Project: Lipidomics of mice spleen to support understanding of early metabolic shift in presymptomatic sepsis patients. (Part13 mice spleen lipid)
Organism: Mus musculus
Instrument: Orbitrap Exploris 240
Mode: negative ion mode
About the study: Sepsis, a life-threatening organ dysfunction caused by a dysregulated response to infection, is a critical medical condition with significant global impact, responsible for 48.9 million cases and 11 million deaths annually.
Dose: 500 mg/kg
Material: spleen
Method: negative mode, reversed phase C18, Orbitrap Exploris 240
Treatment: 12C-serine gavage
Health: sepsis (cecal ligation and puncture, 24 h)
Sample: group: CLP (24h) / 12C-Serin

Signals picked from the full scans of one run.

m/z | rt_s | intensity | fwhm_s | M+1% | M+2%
297.047 | 589 | 1.5e5 | 12 | - | -
1050.455 | 589 | 1.4e5 | 11 | - | -
860.537 | 590 | 1.4e5 | 21 | - | -
898.578 | 590 | 3.7e5 | 13 | 53 | 16
960.548 | 590 | 2.0e5 | 13 | 61 | 20
871.581 | 590 | 1.5e5 | 12 | - | -
992.073 | 591 | 3.1e5 | 9 | 93 | 76
1028.160 | 591 | 2.0e5 | 25 | - | -
997.077 | 591 | 1.9e5 | 13 | - | -
492.109 | 591 | 1.7e5 | 49 | - | -
820.562 | 591 | 1.3e5 | 11 | - | -
983.044 | 592 | 2.8e5 | 9 | - | -
977.151 | 592 | 1.8e5 | 9 | 77 | 69
1037.119 | 592 | 3.5e5 | 9 | 85 | 81
984.042 | 592 | 3.2e5 | 9 | 69 | 63
963.119 | 593 | 5.4e5 | 9 | 76 | 68
1056.043 | 593 | 2.8e5 | 9 | 96 | 100
982.043 | 594 | 2.9e5 | 8 | - | -
816.555 | 594 | 2.1e5 | 9 | 45 | -
1075.164 | 594 | 1.4e5 | 11 | 54 | 27
880.606 | 594 | 9.2e5 | 11 | 55 | 18
1048.012 | 594 | 4.2e5 | 9 | 76 | 55
1071.167 | 594 | 4.2e5 | 9 | 94 | 90
1046.013 | 594 | 3.2e5 | 7 | 74 | -
1029.159 | 594 | 1.3e5 | 9 | - | -
690.508 | 595 | 6.5e5 | 10 | 41 | -
1139.154 | 596 | 1.6e5 | 10 | 103 | 96
341.049 | 597 | 2.7e5 | 72 | - | -
968.103 | 598 | 1.4e5 | 10 | 58 | 47
736.528 | 598 | 3.2e5 | 12 | 48 | 13
793.555 | 599 | 4.1e5 | 21 | - | -
840.612 | 600 | 1.3e5 | 15 | 51 | -
748.528 | 603 | 6.8e5 | 12 | 47 | -
255.822 | 603 | 2.2e5 | 35 | - | -
1097.199 | 604 | 1.5e5 | 11 | - | -
1021.183 | 606 | 2.9e5 | 11 | 73 | 52
1019.181 | 606 | 2.3e5 | 9 | 79 | -
1098.199 | 606 | 1.4e5 | 11 | 90 | 64
743.139 | 606 | 2.4e5 | 14 | 75 | 64
984.206 | 606 | 1.9e5 | 13 | 82 | 53
726.541 | 607 | 1.3e5 | 12 | 35 | -
983.205 | 608 | 1.9e5 | 14 | - | -
724.528 | 609 | 4.4e5 | 12 | 44 | -
772.594 | 609 | 2.4e5 | 9 | 43 | -
766.539 | 609 | 2.3e5 | 12 | - | -
608.526 | 609 | 1.6e5 | 8 | 39 | -
215.868 | 610 | 5.5e5 | 51 | - | -
239.949 | 610 | 4.7e5 | 3 | - | -
595.100 | 610 | 2.4e5 | 9 | 52 | 35
1092.058 | 610 | 2.1e5 | 9 | 75 | 66
231.932 | 610 | 2.0e5 | 3 | - | -
1136.064 | 610 | 1.7e5 | 10 | 84 | -
1083.119 | 610 | 1.4e5 | 11 | 97 | -
1082.120 | 610 | 1.3e5 | 11 | - | -
1102.087 | 610 | 4.9e5 | 8 | 62 | 48
1074.093 | 610 | 4.8e5 | 9 | 70 | 40
1037.117 | 610 | 4.3e5 | 7 | 79 | 49
1072.094 | 610 | 4.3e5 | 8 | 86 | -
1100.088 | 610 | 4.1e5 | 7 | 85 | -
1036.117 | 610 | 3.8e5 | 6 | - | -
217.866 | 610 | 3.5e5 | 42 | - | -
229.921 | 610 | 3.4e5 | 34 | - | -
352.853 | 610 | 2.4e5 | 2 | - | -
1140.063 | 610 | 1.4e5 | 10 | 54 | 35
1110.123 | 610 | 1.3e5 | 5 | 91 | 91
1007.165 | 611 | 5.0e5 | 10 | 89 | 80
1029.194 | 611 | 2.6e5 | 6 | 93 | 63
1079.187 | 612 | 4.0e5 | 9 | 85 | 81
820.562 | 612 | 3.1e5 | 11 | - | -
1028.536 | 612 | 2.7e5 | 12 | 53 | -
898.578 | 612 | 8.8e5 | 11 | 48 | 17
803.105 | 612 | 4.6e5 | 9 | 78 | 59
261.892 | 612 | 2.8e5 | 51 | - | -
1003.170 | 612 | 2.4e5 | 9 | 67 | 53
1138.063 | 612 | 2.1e5 | 11 | 70 | -
1001.172 | 612 | 2.1e5 | 9 | 95 | -
882.552 | 612 | 1.6e5 | 11 | 44 | -
1091.061 | 612 | 1.4e5 | 10 | - | -
847.581 | 612 | 1.4e5 | 13 | 71 | -
1096.524 | 612 | 1.3e5 | 11 | 61 | -
1053.167 | 612 | 1.3e5 | 14 | 93 | 82
966.565 | 613 | 2.2e5 | 12 | 53 | -
888.549 | 613 | 1.6e5 | 10 | 48 | 42
822.561 | 613 | 1.4e5 | 10 | 41 | -
960.548 | 614 | 4.5e5 | 12 | 61 | -
821.566 | 614 | 1.6e5 | 10 | - | -
1012.207 | 614 | 1.3e5 | 9 | - | -
717.526 | 615 | 1.0e6 | 14 | 24 | -
784.511 | 615 | 2.3e5 | 16 | 44 | 16
846.481 | 615 | 1.4e5 | 16 | 47 | -
856.606 | 615 | 7.1e5 | 18 | 55 | -
953.121 | 616 | 2.3e5 | 11 | 84 | -
263.889 | 616 | 2.0e5 | 39 | - | -
219.892 | 617 | 1.4e5 | 35 | - | -
955.121 | 618 | 1.9e5 | 11 | 57 | -
1208.058 | 618 | 1.5e5 | 10 | 71 | -
219.845 | 619 | 8.5e5 | 51 | - | -
1139.153 | 619 | 2.3e5 | 9 | 111 | 105
1088.159 | 619 | 1.4e5 | 7 | 101 | 106
1188.135 | 619 | 1.3e5 | 10 | 100 | 58
221.842 | 619 | 5.6e5 | 53 | - | -
207.837 | 619 | 4.8e5 | 38 | - | -
1196.031 | 619 | 1.3e5 | 9 | - | -
205.840 | 620 | 4.9e5 | 39 | - | -
257.819 | 620 | 2.1e5 | 35 | - | -
1198.029 | 620 | 2.1e5 | 9 | 78 | 71
1197.032 | 620 | 1.6e5 | 7 | - | -
209.834 | 621 | 1.8e5 | 38 | - | -
303.939 | 621 | 1.4e5 | 33 | - | -
221.889 | 621 | 1.3e5 | 38 | - | -
928.079 | 623 | 5.9e5 | 6 | 53 | 45
440.889 | 623 | 1.9e5 | 44 | - | -
917.185 | 624 | 5.9e5 | 7 | 72 | 56
926.080 | 624 | 5.3e5 | 5 | 66 | -
986.046 | 624 | 2.5e5 | 6 | - | -
310.931 | 624 | 1.7e5 | 17 | - | -
918.052 | 624 | 1.6e5 | 6 | 73 | 62
774.544 | 624 | 1.4e5 | 16 | - | -
736.528 | 625 | 6.7e5 | 11 | 45 | 14
936.110 | 625 | 4.0e5 | 8 | 72 | 80
988.045 | 625 | 3.9e5 | 6 | 66 | 48
924.076 | 625 | 3.2e5 | 7 | 55 | -
1006.124 | 625 | 2.9e5 | 7 | 75 | 68
987.047 | 625 | 2.8e5 | 5 | - | -
922.079 | 625 | 2.8e5 | 7 | 72 | -
977.158 | 625 | 2.6e5 | 7 | 78 | 66
818.568 | 625 | 2.2e5 | 7 | 52 | -
903.152 | 625 | 3.7e5 | 7 | 80 | 62
996.083 | 625 | 2.9e5 | 7 | 87 | 102
1023.205 | 625 | 1.8e5 | 14 | - | -
1086.128 | 626 | 5.2e5 | 8 | 90 | -
1142.085 | 626 | 4.4e5 | 22 | - | -
934.106 | 626 | 1.9e5 | 7 | - | -
932.105 | 626 | 1.7e5 | 8 | - | -
378.918 | 626 | 1.2e5 | 39 | - | -
1085.127 | 627 | 4.7e5 | 9 | - | -
1129.109 | 627 | 2.6e5 | 12 | 88 | 89
1112.104 | 627 | 2.0e5 | 3 | - | -
933.109 | 627 | 1.9e5 | 5 | - | -
970.200 | 627 | 1.6e5 | 8 | 59 | 75
889.195 | 627 | 1.3e5 | 10 | - | -
1193.154 | 627 | 1.2e5 | 5 | - | -
1069.217 | 627 | 2.1e5 | 16 | - | -
1143.085 | 628 | 3.8e5 | 20 | - | -
763.568 | 628 | 1.7e5 | 13 | - | -
1011.201 | 628 | 1.5e5 | 7 | 82 | 83
462.116 | 628 | 1.4e5 | 7 | - | -
935.110 | 628 | 1.4e5 | 13 | - | -
1161.147 | 628 | 1.3e5 | 5 | - | -
908.208 | 629 | 6.9e5 | 7 | 77 | 44
1103.116 | 629 | 2.4e5 | 12 | - | -
983.204 | 629 | 1.7e5 | 6 | - | -
980.457 | 629 | 1.7e5 | 11 | - | -
1152.126 | 629 | 1.6e5 | 15 | - | -
943.183 | 629 | 1.4e5 | 6 | - | -
1067.220 | 629 | 1.4e5 | 5 | - | -
907.207 | 629 | 6.9e5 | 9 | - | -
1164.123 | 629 | 6.3e5 | 15 | - | -
965.195 | 629 | 4.6e5 | 8 | - | -
1088.125 | 629 | 3.2e5 | 10 | 68 | -
1113.148 | 629 | 3.0e5 | 17 | - | -
912.468 | 629 | 2.4e5 | 12 | - | -
1048.237 | 629 | 2.4e5 | 12 | - | -
789.144 | 629 | 2.2e5 | 7 | - | -
1070.217 | 629 | 2.0e5 | 15 | - | -
1102.116 | 629 | 1.8e5 | 20 | - | -
928.516 | 629 | 1.6e5 | 16 | - | -
1081.174 | 629 | 1.3e5 | 4 | - | -
896.154 | 629 | 1.2e5 | 5 | - | -
817.157 | 630 | 1.1e6 | 8 | 77 | 58
1110.106 | 630 | 9.9e5 | 20 | 58 | -
902.513 | 630 | 7.6e5 | 12 | - | -
1021.218 | 630 | 6.8e5 | 11 | 43 | -
1167.121 | 630 | 5.4e5 | 16 | - | -
1121.135 | 630 | 4.2e5 | 15 | - | -
762.565 | 630 | 3.4e5 | 13 | - | -
1137.246 | 630 | 3.4e5 | 12 | 95 | 103
1146.199 | 630 | 3.3e5 | 12 | 102 | 50
727.107 | 630 | 3.0e5 | 8 | 72 | 62
880.520 | 630 | 2.9e5 | 9 | 66 | -
968.190 | 630 | 2.9e5 | 8 | 44 | -
461.116 | 630 | 2.7e5 | 10 | - | -
1112.147 | 630 | 2.6e5 | 8 | - | -
1145.083 | 630 | 2.5e5 | 22 | - | -
789.612 | 630 | 2.4e5 | 8 | - | -
507.121 | 630 | 2.0e5 | 6 | - | -
957.464 | 630 | 1.9e5 | 12 | - | -
1100.458 | 630 | 1.5e5 | 13 | - | -
904.519 | 630 | 1.5e5 | 11 | - | -
829.534 | 630 | 1.4e5 | 12 | - | -
1061.231 | 630 | 1.4e5 | 13 | - | -
593.122 | 630 | 1.3e5 | 4 | - | -
1052.250 | 631 | 1.0e6 | 11 | 97 | 60
1032.469 | 631 | 3.6e5 | 11 | 58 | -
203.074 | 631 | 2.5e5 | 11 | - | -
1026.109 | 631 | 2.3e5 | 8 | - | -
1069.145 | 631 | 1.9e5 | 12 | 98 | 99
803.195 | 631 | 1.7e5 | 11 | - | -
877.139 | 631 | 1.5e5 | 7 | - | -
1183.127 | 631 | 1.4e5 | 16 | - | -
